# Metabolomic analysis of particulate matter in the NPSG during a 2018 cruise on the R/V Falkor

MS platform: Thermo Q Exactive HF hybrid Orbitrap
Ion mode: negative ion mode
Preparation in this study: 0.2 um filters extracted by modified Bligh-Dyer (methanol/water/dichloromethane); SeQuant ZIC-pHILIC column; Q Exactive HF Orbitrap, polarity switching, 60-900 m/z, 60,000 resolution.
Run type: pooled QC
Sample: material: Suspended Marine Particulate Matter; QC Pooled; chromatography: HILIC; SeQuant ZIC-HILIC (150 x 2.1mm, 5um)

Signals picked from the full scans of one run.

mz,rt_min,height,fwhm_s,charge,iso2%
119.024,14.38,2.0e5,13,-,-
89.013,14.38,1.3e5,13,-,-
234.923,14.38,1.2e5,10,-,-
185.154,14.40,1.0e5,20,-,-
116.019,14.40,9.4e4,38,-,-
92.024,14.41,6.8e5,6,-,-
163.062,14.41,5.6e5,14,-,-
134.035,14.41,5.5e5,8,-,-
105.045,14.41,4.8e5,9,-,-
157.051,14.41,4.8e5,6,-,-
82.040,14.41,4.7e5,4,-,-
133.051,14.41,3.4e5,7,-,-
121.040,14.41,3.2e5,6,-,-
173.045,14.41,2.8e5,49,-,-
97.040,14.41,2.4e5,8,-,-
172.062,14.41,1.9e5,16,-,-
160.051,14.41,1.9e5,12,-,-
134.071,14.41,1.6e5,18,-,-
164.046,14.41,1.4e5,10,-,-
119.061,14.41,1.4e5,6,-,-
61.009,14.41,1.3e5,19,-,-
191.093,14.41,1.1e5,9,-,-
173.082,14.43,2.1e5,22,-,-
219.088,14.43,1.1e5,20,-,-
136.076,14.43,1.0e5,7,-,-
135.982,14.46,1.3e5,27,-,-
136.051,14.48,6.9e5,8,-,-
148.051,14.48,6.9e5,16,-,-
108.019,14.48,4.0e5,17,-,-
177.077,14.48,3.1e5,9,-,-
99.019,14.48,2.9e5,8,-,-
108.039,14.48,1.7e5,13,-,-
166.061,14.48,1.6e5,6,-,-
100.039,14.48,1.2e5,10,-,-
61.004,14.49,1.6e5,11,-,-
240.871,14.49,1.2e5,6,-,-
187.097,14.52,1.0e5,28,-,-
134.981,14.54,5.1e5,12,-,-
146.072,14.55,2.0e5,19,-,-
107.037,14.55,1.2e5,13,-,-
114.935,14.57,2.5e5,54,-,-
252.921,14.58,1.2e5,23,-,-
243.124,14.60,1.2e5,16,-,-
61.027,14.61,2.4e5,28,-,-
171.102,14.61,1.1e5,11,-,-
60.870,14.63,5.3e5,7,-,-
61.010,14.64,1.2e5,6,-,-
96.976,14.64,9.3e4,16,-,-
133.984,14.66,5.0e5,70,-,-
138.937,14.67,2.5e5,33,-,-
67.029,14.69,1.7e5,10,-,-
116.933,14.69,1.2e5,86,-,-
128.034,14.70,1.4e5,6,-,-
116.928,14.72,3.8e5,80,-,-
60.967,14.74,2.7e5,24,-,-
160.979,14.74,1.3e5,11,-,-
61.027,14.75,1.9e5,9,-,-
138.019,14.75,1.3e5,26,-,-
157.086,14.80,1.1e5,7,-,-
163.062,14.83,6.5e5,7,-,-
107.043,14.83,4.4e5,24,-,-
95.024,14.83,4.2e5,7,-,-
147.067,14.83,3.1e5,11,-,-
116.024,14.83,2.0e5,10,-,-
139.050,14.83,2.0e5,5,-,-
184.062,14.83,1.9e5,20,-,-
108.039,14.83,1.5e5,9,-,-
95.979,14.83,1.5e5,121,-,-
152.046,14.83,1.4e5,14,-,-
150.030,14.83,1.4e5,12,-,-
108.056,14.83,1.4e5,9,-,-
120.019,14.83,1.4e5,26,-,-
110.043,14.83,1.4e5,21,-,-
84.019,14.83,1.3e5,9,-,-
200.094,14.84,1.1e5,12,-,-
82.040,14.87,5.1e5,7,-,-
81.045,14.87,5.0e5,28,-,-
107.024,14.87,4.7e5,6,-,-
110.035,14.87,4.5e5,6,-,-
98.024,14.87,4.1e5,5,-,-
65.997,14.87,4.1e5,4,-,-
162.067,14.87,4.0e5,6,-,-
124.051,14.87,4.0e5,10,-,-
121.040,14.87,3.6e5,5,-,-
111.055,14.87,3.4e5,11,-,-
97.040,14.87,2.6e5,7,-,-
160.051,14.87,2.3e5,32,-,-
216.089,14.87,2.2e5,21,-,-
161.046,14.87,2.0e5,7,-,-
113.035,14.87,1.9e5,6,-,-
203.093,14.87,1.7e5,17,-,-
164.046,14.87,1.6e5,27,-,-
64.000,14.87,1.6e5,11,-,-
127.050,14.87,1.5e5,12,-,-
104.024,14.87,1.5e5,6,-,-
96.056,14.87,1.4e5,43,-,-
140.046,14.87,1.4e5,9,-,-
158.008,14.87,1.3e5,27,-,-
67.029,14.87,1.2e5,5,-,-
187.097,14.87,1.2e5,14,-,-
142.040,14.87,1.1e5,13,-,-
96.976,14.87,9.1e4,5,-,-
120.056,14.89,6.5e5,7,-,-
121.051,14.89,6.0e5,7,-,-
176.932,14.89,6.0e5,4,-,-
105.045,14.89,5.9e5,7,-,-
118.040,14.89,5.4e5,6,-,-
156.942,14.89,5.3e5,4,-,-
130.040,14.89,4.9e5,6,-,-
157.051,14.89,4.7e5,6,-,-
159.067,14.89,4.5e5,35,-,-
171.067,14.89,4.4e5,24,-,-
123.055,14.89,4.3e5,6,-,-
93.008,14.89,4.1e5,14,-,-
150.066,14.89,4.0e5,8,-,-
133.051,14.89,4.0e5,7,-,-
90.009,14.89,3.9e5,21,-,-
186.078,14.89,3.1e5,13,-,-
125.035,14.89,2.7e5,7,-,-
149.046,14.89,2.5e5,11,-,-
227.447,14.89,2.2e5,37,-,-
187.062,14.89,2.2e5,6,-,-
172.062,14.89,2.2e5,5,-,-
144.056,14.89,2.1e5,9,-,-
198.078,14.89,1.8e5,26,-,-
190.073,14.89,1.6e5,30,-,-
174.067,14.89,1.4e5,5,-,-
183.067,14.89,1.2e5,8,-,-
158.047,14.89,1.2e5,15,-,-
123.019,14.89,1.1e5,5,-,-
188.058,14.89,1.1e5,7,-,-
219.088,14.90,1.1e5,17,-,-
83.049,14.90,1.0e5,9,-,-
171.102,14.90,9.6e4,12,-,-
60.975,14.92,1.1e5,6,-,-
60.967,14.93,4.6e5,5,-,-
155.071,14.93,1.1e5,25,-,-
61.027,14.95,2.0e5,22,-,-
119.024,14.98,1.9e5,13,-,-
202.073,14.98,1.9e5,17,-,-
85.028,14.98,1.7e5,120,-,-
164.082,14.98,9.0e4,8,-,-
243.124,14.99,1.4e5,9,-,-
174.067,15.01,1.2e5,9,-,-
110.043,15.01,1.1e5,7,-,-
225.089,15.01,9.5e4,8,-,-
61.003,15.02,1.9e5,5,-,-
108.936,15.02,1.2e5,20,-,-
284.268,15.02,1.2e5,47,-,-
134.981,15.04,5.4e5,35,-,-
94.963,15.04,1.2e5,33,-,-
94.004,15.04,9.9e4,6,-,-
134.072,15.05,1.2e5,5,-,-
123.019,15.05,1.2e5,6,-,-
191.056,15.05,1.1e5,29,-,-
82.029,15.07,5.3e5,5,-,-
134.035,15.07,4.5e5,10,-,-
66.009,15.07,3.8e5,6,-,-
107.024,15.07,3.7e5,5,-,-
189.078,15.07,2.5e5,11,-,-
111.019,15.07,1.6e5,9,-,-
165.078,15.07,1.4e5,5,-,-
69.008,15.07,1.3e5,4,-,-
157.086,15.07,1.2e5,6,-,-
113.035,15.07,1.2e5,5,-,-
116.024,15.08,2.0e5,9,-,-
72.008,15.08,1.2e5,53,-,-
116.019,15.08,9.6e4,16,-,-
103.039,15.10,1.1e5,11,-,-
199.170,15.11,2.5e5,142,-,-
61.009,15.11,1.7e5,18,-,-
243.124,15.13,9.8e4,5,-,-
60.957,15.14,2.4e5,25,-,-
83.049,15.16,1.2e5,8,-,-
160.979,15.16,1.1e5,25,-,-
61.998,15.19,1.6e5,10,-,-
158.008,15.21,1.4e5,33,-,-
61.009,15.22,2.0e5,18,-,-
83.993,15.22,1.4e5,39,-,-
180.958,15.24,2.7e5,4,-,-
60.974,15.24,1.7e5,20,-,-
203.093,15.24,1.3e5,15,-,-
141.966,15.24,1.2e5,9,-,-
93.033,15.25,2.9e5,111,-,-
128.034,15.27,1.2e5,31,-,-
174.941,15.27,9.4e4,10,-,-
133.040,15.27,9.3e4,11,-,-
176.932,15.31,3.5e5,5,-,-
188.954,15.31,9.1e4,8,-,-
82.029,15.33,6.6e5,4,-,-
114.935,15.33,2.1e5,9,-,-
100.039,15.33,1.5e5,41,-,-
138.019,15.33,1.1e5,10,-,-
99.044,15.34,2.2e5,76,-,-
69.008,15.34,1.6e5,15,-,-
61.017,15.36,5.5e5,5,-,-
60.957,15.36,2.2e5,11,-,-
61.027,15.37,2.5e5,19,-,-
155.071,15.37,1.3e5,7,-,-
160.051,15.39,1.4e5,16,-,-
289.130,15.39,1.1e5,49,-,-
146.072,15.42,1.2e5,25,-,-
103.039,15.42,1.2e5,7,-,-
60.978,15.43,1.4e5,15,-,-
108.936,15.43,9.2e4,7,-,-
277.130,15.46,1.9e5,17,-,-
61.008,15.46,1.3e5,7,-,-
117.003,15.46,1.1e5,42,-,-
187.097,15.46,8.9e4,29,-,-
60.967,15.48,5.9e5,14,-,-
61.017,15.48,4.7e5,10,-,-
61.009,15.48,1.8e5,12,-,-
60.870,15.49,6.3e5,4,-,-
61.115,15.49,6.2e5,5,-,-
98.966,15.49,4.9e5,9,-,-
125.899,15.49,1.9e5,10,-,-
284.268,15.49,1.1e5,14,-,-
60.016,15.51,1.4e5,4,-,-
136.076,15.51,9.4e4,8,-,-
61.002,15.52,7.2e5,6,-,-
123.901,15.52,3.5e5,123,-,-
61.027,15.52,2.8e5,20,-,-
114.935,15.52,2.1e5,20,-,-
156.000,15.54,1.7e5,82,-,-
134.960,15.54,1.4e5,41,-,-
219.088,15.54,1.2e5,30,-,-
87.019,15.54,1.1e5,13,-,-
180.958,15.55,1.0e5,9,-,-
128.034,15.55,1.0e5,11,-,-
166.061,15.57,1.3e5,10,-,-
171.102,15.57,1.3e5,12,-,-
139.050,15.57,1.2e5,20,-,-
113.060,15.57,1.1e5,12,-,-
152.046,15.57,1.0e5,8,-,-
207.953,15.57,9.1e4,6,-,-
69.008,15.62,1.2e5,7,-,-
96.976,15.62,9.4e4,20,-,-
61.008,15.63,1.8e5,26,-,-
213.149,15.63,1.2e5,17,-,-
83.049,15.66,1.3e5,6,-,-
130.040,15.68,6.4e5,8,-,-
118.040,15.68,5.9e5,5,-,-
216.089,15.68,1.8e5,22,-,-
166.054,15.71,1.5e5,140,-,-
60.016,15.71,1.1e5,7,-,-
231.087,15.71,1.1e5,10,-,-
142.962,15.71,1.0e5,17,-,-
61.037,15.71,9.8e4,5,-,-
135.982,15.72,1.0e5,15,-,-
201.077,15.74,1.8e5,20,-,-
60.974,15.74,1.7e5,30,-,-
284.268,15.74,1.3e5,32,-,-
116.019,15.74,1.0e5,10,-,-
136.051,15.75,6.7e5,4,-,-
82.029,15.75,6.4e5,8,-,-
120.056,15.75,6.1e5,15,-,-
131.035,15.75,5.8e5,8,-,-
134.035,15.75,5.8e5,4,-,-
105.045,15.75,5.6e5,8,-,-
81.045,15.75,4.3e5,10,-,-
159.067,15.75,3.8e5,4,-,-
60.967,15.75,3.7e5,9,-,-
111.055,15.75,3.2e5,10,-,-
125.035,15.75,3.0e5,5,-,-
186.078,15.75,3.0e5,7,-,-
138.066,15.75,2.8e5,10,-,-
137.035,15.75,2.6e5,4,-,-
93.008,15.75,2.6e5,14,-,-
147.067,15.75,2.5e5,8,-,-
173.082,15.75,1.8e5,12,-,-
96.911,15.75,1.7e5,26,-,-
96.056,15.75,1.7e5,11,-,-
184.062,15.75,1.4e5,12,-,-
100.039,15.75,1.4e5,5,-,-
94.004,15.77,1.8e5,11,-,-
119.024,15.77,1.7e5,6,-,-
108.056,15.77,1.3e5,11,-,-
191.057,15.77,1.1e5,15,-,-
225.089,15.77,1.0e5,7,-,-
122.035,15.81,6.9e5,5,-,-
163.062,15.81,5.9e5,5,-,-
107.024,15.81,5.0e5,5,-,-
110.035,15.81,4.8e5,5,-,-
123.055,15.81,4.4e5,5,-,-
175.062,15.81,4.0e5,13,-,-
108.019,15.81,3.7e5,10,-,-
162.067,15.81,3.4e5,4,-,-
189.078,15.81,2.7e5,13,-,-
177.077,15.81,2.7e5,10,-,-
202.073,15.81,2.7e5,8,-,-
160.051,15.81,2.2e5,12,-,-
161.046,15.81,2.2e5,8,-,-
134.071,15.81,2.0e5,6,-,-
152.046,15.81,2.0e5,6,-,-
198.078,15.81,1.9e5,11,-,-
113.035,15.81,1.8e5,22,-,-
84.019,15.81,1.6e5,5,-,-
190.073,15.81,1.5e5,14,-,-
150.030,15.81,1.4e5,6,-,-
61.004,15.81,1.3e5,15,-,-
165.078,15.81,1.2e5,12,-,-
110.043,15.81,1.1e5,23,-,-
188.057,15.81,9.7e4,5,-,-
121.051,15.83,5.1e5,15,-,-
171.067,15.83,4.7e5,17,-,-
150.066,15.83,4.5e5,9,-,-
157.051,15.83,4.3e5,5,-,-
133.051,15.83,3.9e5,4,-,-
90.009,15.83,3.9e5,14,-,-
172.062,15.83,2.6e5,16,-,-
97.040,15.83,2.4e5,5,-,-
144.056,15.83,1.8e5,9,-,-
89.013,15.83,1.3e5,15,-,-
138.019,15.83,1.1e5,11,-,-
156.056,15.83,1.1e5,5,-,-
61.027,15.84,2.4e5,20,-,-
94.913,15.84,1.4e5,9,-,-
180.958,15.84,1.0e5,6,-,-
72.992,15.84,1.0e5,6,-,-
209.009,15.87,1.6e5,16,-,-
243.124,15.87,1.1e5,18,-,-
113.060,15.89,1.1e5,9,-,-
166.062,15.90,1.7e5,12,-,-
213.149,15.90,1.2e5,17,-,-
194.906,15.92,1.8e5,28,-,-
61.009,15.92,1.8e5,26,-,-
171.138,15.93,1.4e5,35,-,-
117.928,15.95,1.8e5,35,-,-
165.019,15.95,1.5e5,24,-,-
99.925,15.95,1.4e5,21,-,-
256.947,15.95,9.4e4,12,-,-
227.446,15.96,1.6e5,32,-,-
60.016,15.96,1.1e5,15,-,-
83.993,15.98,1.0e5,13,-,-
115.039,15.99,3.2e5,172,-,-
60.967,16.01,6.1e5,5,-,-
61.017,16.01,5.0e5,5,-,-
60.957,16.01,2.3e5,18,-,-
96.976,16.01,8.9e4,6,-,-
61.002,16.02,5.7e5,7,-,-
201.077,16.02,1.2e5,8,-,-
114.935,16.04,2.4e5,29,-,-
97.040,16.04,1.2e5,9,-,-
198.956,16.04,1.1e5,8,-,-
166.061,16.04,8.9e4,7,-,-
65.997,16.05,2.3e5,10,-,-
133.040,16.05,1.2e5,13,-,-
164.046,16.05,1.1e5,6,-,-
118.040,16.07,4.0e5,9,-,-
198.078,16.07,1.7e5,5,-,-
119.024,16.07,1.4e5,7,-,-
134.071,16.10,1.4e5,10,-,-
160.979,16.13,1.1e5,52,-,-
98.966,16.15,4.8e5,19,-,-
135.982,16.15,9.2e4,12,-,-
97.065,16.15,9.1e4,20,-,-
76.969,16.16,2.9e5,67,-,-
117.003,16.16,1.1e5,26,-,-
256.947,16.19,1.1e5,8,-,-
61.009,16.21,1.9e5,38,-,-
116.019,16.22,1.2e5,15,-,-
113.060,16.22,9.0e4,10,-,-
112.936,16.24,9.5e4,11,-,-
143.107,16.27,2.4e5,69,-,-
60.979,16.27,1.2e5,25,-,-
172.062,16.28,2.0e5,13,-,-
133.040,16.28,1.4e5,5,-,-
135.055,16.28,1.4e5,12,-,-
164.046,16.28,1.4e5,15,-,-
96.056,16.28,1.2e5,17,-,-
138.019,16.28,1.0e5,10,-,-
66.009,16.30,6.4e5,5,-,-
134.035,16.30,5.3e5,9,-,-
98.966,16.30,5.0e5,53,-,-
65.997,16.30,3.7e5,11,-,-
108.019,16.30,3.6e5,5,-,-
175.062,16.30,3.2e5,4,-,-
93.008,16.30,2.9e5,4,-,-
152.046,16.30,1.7e5,13,-,-
60.967,16.31,4.7e5,19,-,-
60.957,16.33,2.2e5,5,-,-
96.911,16.33,1.4e5,13,-,-
147.029,16.33,1.1e5,25,-,-
125.899,16.34,1.9e5,15,-,-
60.980,16.34,1.3e5,8,-,-
185.154,16.34,1.1e5,10,-,-
118.040,16.36,6.7e5,8,-,-
130.040,16.36,6.1e5,9,-,-
171.067,16.36,5.4e5,13,-,-
159.067,16.36,5.3e5,13,-,-
133.051,16.36,4.2e5,16,-,-
202.073,16.36,2.7e5,8,-,-
144.056,16.36,2.5e5,16,-,-
149.046,16.36,2.2e5,16,-,-
146.072,16.36,2.1e5,17,-,-
89.013,16.36,2.1e5,10,-,-
191.057,16.36,1.9e5,11,-,-
183.067,16.36,1.7e5,9,-,-
216.089,16.36,1.5e5,9,-,-
152.917,16.36,1.4e5,14,-,-
